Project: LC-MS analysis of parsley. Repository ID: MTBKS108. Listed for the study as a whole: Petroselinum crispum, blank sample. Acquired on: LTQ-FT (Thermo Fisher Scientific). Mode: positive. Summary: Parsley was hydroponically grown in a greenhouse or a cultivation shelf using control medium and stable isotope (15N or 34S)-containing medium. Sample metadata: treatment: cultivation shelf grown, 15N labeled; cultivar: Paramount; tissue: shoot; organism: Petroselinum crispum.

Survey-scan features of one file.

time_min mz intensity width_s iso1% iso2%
45.50 183.0861 3.1e4 51 - -
45.56 1411.8889 1.1e5 18 103 -
45.56 1127.6290 6.0e4 51 - -
45.56 518.0910 3.6e4 15 - -
45.56 339.0933 3.2e4 39 - -
45.60 699.3810 1.0e5 24 - -
45.60 563.8404 4.1e4 26 - -
45.66 717.2905 9.4e4 12 - -
45.66 520.3392 2.4e4 30 - -
45.70 981.3252 1.4e5 12 - -
45.70 475.2192 1.0e5 23 - -
45.70 681.1641 5.2e4 15 - -
45.76 611.2328 1.7e5 21 29 -
45.76 671.2530 1.2e5 30 - -
45.76 609.2186 8.5e4 21 - -
45.76 653.2404 6.4e4 15 - -
45.76 785.2702 5.2e4 21 - -
45.76 474.1977 4.2e4 17 - -
45.81 853.2396 1.3e5 15 - -
45.81 903.2169 1.3e5 15 - -
45.81 411.1285 1.2e5 17 - -
45.81 858.2842 4.9e4 15 - -
45.85 581.1857 5.4e4 11 - -
45.85 467.0947 5.3e4 17 - -
45.85 804.2361 4.2e4 11 - -
45.85 751.3754 3.0e4 23 - -
45.85 436.2151 2.8e4 11 - -
45.90 771.4004 1.7e5 43 35 -
45.90 683.3856 7.4e4 17 - -
45.90 469.2647 4.1e4 14 - -
45.90 685.4026 3.5e4 17 - -
45.95 883.2502 2.0e5 12 44 -
45.95 657.2600 2.0e5 20 31 -
45.95 783.1949 7.9e4 27 - -
45.95 674.2852 4.3e4 14 - -
45.99 698.2778 1.5e5 18 - -
45.99 541.2077 9.3e4 23 38 -
45.99 769.3845 8.7e4 18 50 -
45.99 488.1761 8.0e4 30 - -
45.99 463.1234 7.4e4 15 - -
